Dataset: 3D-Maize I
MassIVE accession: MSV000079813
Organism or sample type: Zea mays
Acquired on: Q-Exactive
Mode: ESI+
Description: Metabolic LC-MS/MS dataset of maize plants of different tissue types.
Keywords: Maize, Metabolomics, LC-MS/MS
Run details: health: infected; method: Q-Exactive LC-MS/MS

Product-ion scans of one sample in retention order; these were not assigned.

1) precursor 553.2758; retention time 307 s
  81.071(171)
  83.087(70)
  85.102(62)
  89.061(121)
  93.071(49)
  95.087(152)
  98.986(144)
  109.102(63)
  123.118(54)
  155.010(524)
  198.974(716)
  313.274(316)
  337.273(562)
  553.275(1000)

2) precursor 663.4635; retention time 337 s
  86.097(30)
  125.000(15)
  184.073(255)
  185.077(26)
  663.465(1000)

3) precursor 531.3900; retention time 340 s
  89.006(154)
  115.021(193)
  143.016(685)
  144.020(25)
  161.027(42)
  329.214(106)
  531.387(1000)

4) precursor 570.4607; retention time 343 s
  81.071(66)
  85.103(177)
  87.046(90)
  89.060(1000)
  90.065(70)
  111.118(66)
  117.093(102)
  133.088(578)
  134.091(69)
  177.112(203)
  243.159(135)
  283.263(195)
  311.295(94)
  553.443(88)

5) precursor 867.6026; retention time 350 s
  81.071(6)
  85.077(6)
  86.098(5)
  89.061(8)
  107.087(5)
  133.087(6)
  184.073(68)
  335.264(6)
  747.528(6)
  867.602(1000)

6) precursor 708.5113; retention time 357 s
  327.078(119)
  383.140(287)
  384.144(90)
  439.203(557)
  440.206(198)
  495.266(1000)
  496.269(406)
  551.328(505)
  552.332(244)
  607.391(538)
  608.394(297)
  609.398(60)
  663.453(429)
  664.457(264)

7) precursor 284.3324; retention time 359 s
  95.087(5)
  269.251(5)
  284.335(1000)

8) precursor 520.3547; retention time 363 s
  184.076(135)
  251.047(508)
  252.055(88)
  307.109(627)
  308.113(138)
  311.294(565)
  363.172(1000)
  364.175(309)
  365.185(29)
  419.234(402)
  420.238(164)
  475.296(199)
  476.300(85)
  481.292(31)

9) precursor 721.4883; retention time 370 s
  81.071(54)
  83.087(59)
  89.061(27)
  95.087(72)
  97.103(67)
  109.103(27)
  125.097(32)
  184.074(110)
  211.097(152)
  227.131(79)
  437.221(65)
  533.379(145)
  534.395(59)
  721.491(1000)

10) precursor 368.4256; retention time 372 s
  95.087(9)
  324.326(100)
  325.329(20)
  368.425(1000)

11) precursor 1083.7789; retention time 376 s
  112.125(40)
  120.005(39)
  150.997(40)
  284.019(48)
  670.913(41)
  824.268(39)
  1083.772(1000)

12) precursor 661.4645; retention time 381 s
  109.102(80)
  184.074(126)
  195.099(48)
  349.198(243)
  350.203(56)
  405.225(192)
  406.228(56)
  439.203(33)
  489.355(104)
  490.357(39)
  495.266(62)
  551.327(61)
  607.392(36)
  661.464(1000)

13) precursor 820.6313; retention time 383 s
  86.097(27)
  89.061(15)
  95.087(7)
  107.086(7)
  158.083(6)
  162.956(24)
  184.074(47)
  269.252(18)
  283.263(102)
  311.300(14)
  404.356(8)
  482.319(26)
  761.472(14)
  820.627(1000)

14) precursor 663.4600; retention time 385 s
  95.087(61)
  177.057(68)
  184.073(180)
  345.162(148)
  383.148(79)
  439.204(265)
  440.215(82)
  495.266(619)
  496.270(239)
  551.329(1000)
  552.333(441)
  607.391(599)
  608.396(315)
  663.454(578)

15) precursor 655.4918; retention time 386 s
  81.071(74)
  83.087(27)
  85.102(26)
  95.087(84)
  107.087(32)
  109.103(101)
  123.118(23)
  317.212(31)
  319.229(92)
  320.229(25)
  375.256(71)
  383.247(25)
  467.382(36)
  655.488(1000)

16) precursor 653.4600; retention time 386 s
  81.071(180)
  93.071(71)
  95.087(202)
  97.102(77)
  123.118(71)
  149.134(61)
  283.267(70)
  311.298(76)
  317.208(1000)
  318.216(248)
  319.224(315)
  337.277(89)
  373.242(270)
  375.256(143)

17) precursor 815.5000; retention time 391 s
  86.097(94)
  95.087(34)
  109.102(33)
  125.001(55)
  151.077(63)
  184.073(1000)
  185.077(66)
  815.506(196)

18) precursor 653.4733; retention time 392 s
  81.071(31)
  93.071(23)
  95.087(75)
  97.102(21)
  107.087(18)
  109.102(19)
  121.102(18)
  283.267(22)
  317.209(290)
  318.217(57)
  337.278(19)
  373.234(107)
  374.244(19)
  653.472(1000)

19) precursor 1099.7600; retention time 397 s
  313.181(82)
  329.154(143)
  553.389(98)
  554.405(32)
  569.235(29)
  569.364(1000)
  570.367(331)
  571.363(85)

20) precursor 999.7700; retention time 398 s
  91.058(38)
  105.001(26)
  150.885(23)
  192.039(27)
  263.202(32)
  313.181(755)
  314.188(122)
  368.726(25)
  471.348(27)
  501.444(26)
  553.390(1000)
  554.394(393)
  565.998(27)
  676.718(29)

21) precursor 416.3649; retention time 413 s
  122.073(28)
  150.068(256)
  151.075(1000)
  152.080(134)
  164.083(36)
  177.091(52)
  191.107(278)
  192.110(46)
  205.122(28)
  416.365(719)

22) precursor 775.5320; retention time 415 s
  81.071(46)
  85.030(45)
  86.098(24)
  89.061(41)
  95.087(58)
  184.073(389)
  243.085(32)
  281.252(53)
  309.278(165)
  497.309(146)
  498.320(49)
  519.292(267)
  520.296(93)
  775.532(1000)

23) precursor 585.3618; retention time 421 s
  263.201(46)
  281.247(108)
  295.175(36)
  312.178(55)
  313.147(53)
  313.181(1000)
  314.185(180)
  315.181(23)
  345.113(34)
  345.153(851)
  346.155(184)
  347.157(51)
  585.364(146)

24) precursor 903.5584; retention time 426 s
  459.227(204)
  460.224(1000)
  461.229(513)
  492.252(634)
  493.256(257)
  505.221(318)
  519.239(573)
  520.245(625)
  521.261(161)
  575.274(175)
  606.284(510)
  607.289(218)
  635.300(161)
  903.559(472)

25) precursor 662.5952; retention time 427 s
  85.102(63)
  89.060(82)
  95.087(52)
  184.076(55)
  255.232(599)
  256.236(98)
  269.247(161)
  283.263(1000)
  284.266(235)
  311.294(279)
  312.298(81)
  439.212(56)
  495.275(51)
  551.339(47)

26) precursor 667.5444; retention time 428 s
  81.071(9)
  95.087(11)
  109.102(10)
  172.986(10)
  255.237(18)
  283.263(229)
  284.269(14)
  311.294(222)
  312.301(17)
  365.811(12)
  636.600(10)
  667.546(1000)

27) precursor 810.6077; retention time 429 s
  86.097(48)
  95.087(28)
  125.002(23)
  184.073(572)
  262.253(78)
  341.309(27)
  500.326(27)
  614.601(23)
  810.606(1000)

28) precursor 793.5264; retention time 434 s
  81.071(104)
  83.087(49)
  85.077(126)
  86.097(390)
  95.087(118)
  125.001(51)
  146.982(457)
  184.073(1000)
  185.079(50)
  195.003(153)
  198.977(141)
  599.509(43)
  621.495(49)
  793.521(933)

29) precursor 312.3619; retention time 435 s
  81.071(16)
  83.086(13)
  85.103(19)
  95.087(18)
  97.102(7)
  109.103(20)
  240.242(6)
  257.250(6)
  297.283(6)
  312.362(1000)

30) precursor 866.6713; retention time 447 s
  104.959(10)
  184.075(21)
  223.972(10)
  354.224(10)
  453.458(10)
  500.329(50)
  747.432(12)
  866.669(1000)

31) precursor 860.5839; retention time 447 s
  104.994(25)
  482.318(29)
  792.596(1000)
  793.599(596)
  794.604(114)
  814.590(27)

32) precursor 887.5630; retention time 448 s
  184.076(123)
  459.227(107)
  460.226(48)
  461.238(89)
  473.242(95)
  474.246(49)
  533.264(117)
  534.268(88)
  549.253(36)
  575.278(98)
  593.282(77)
  827.551(158)
  828.567(48)
  887.566(1000)

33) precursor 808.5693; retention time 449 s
  81.071(84)
  86.097(339)
  95.087(117)
  109.103(60)
  146.982(703)
  184.073(699)
  227.204(151)
  255.232(205)
  283.263(211)
  624.513(142)
  625.522(173)
  748.509(139)
  749.521(164)
  808.570(1000)

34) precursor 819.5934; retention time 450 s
  86.097(408)
  110.072(57)
  117.092(68)
  162.957(111)
  184.073(1000)
  220.189(62)
  363.195(168)
  554.401(56)
  637.489(108)
  753.450(93)
  761.471(212)
  801.593(275)
  802.598(217)
  819.598(750)

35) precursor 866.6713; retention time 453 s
  86.097(8)
  110.073(8)
  184.075(28)
  500.328(15)
  638.893(8)
  731.477(14)
  866.669(1000)

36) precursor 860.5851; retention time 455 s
  81.071(26)
  104.993(21)
  184.074(39)
  198.977(26)
  792.596(1000)
  793.601(579)
  794.609(107)
  815.595(21)

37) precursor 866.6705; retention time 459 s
  109.102(11)
  145.156(12)
  146.983(14)
  184.076(53)
  269.249(21)
  372.325(11)
  511.970(11)
  641.522(17)
  672.020(11)
  731.467(16)
  866.668(1000)

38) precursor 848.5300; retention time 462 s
  81.071(103)
  86.097(435)
  95.087(54)
  146.982(1000)
  184.076(156)
  575.512(100)
  597.485(398)
  598.486(220)
  721.479(315)
  722.495(159)
  779.555(41)
  780.551(714)
  781.551(357)
  782.576(103)

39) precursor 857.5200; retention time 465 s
  81.070(46)
  95.086(66)
  184.074(39)
  198.974(296)
  203.053(44)
  265.009(41)
  283.019(1000)
  284.023(74)
  575.502(73)
  597.484(45)
  789.465(84)
  790.464(50)
  791.479(149)
  857.510(71)

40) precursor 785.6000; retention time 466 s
  86.097(109)
  125.000(55)
  184.073(1000)
  185.077(121)
  186.078(39)

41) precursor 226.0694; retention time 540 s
  86.061(52)
  90.977(429)
  155.059(46)
  155.977(43)
  158.081(1000)
  159.086(56)
  160.099(55)
  163.942(87)
  165.045(110)
  170.083(93)
  181.952(52)
  184.971(51)
  203.940(56)
  208.063(122)
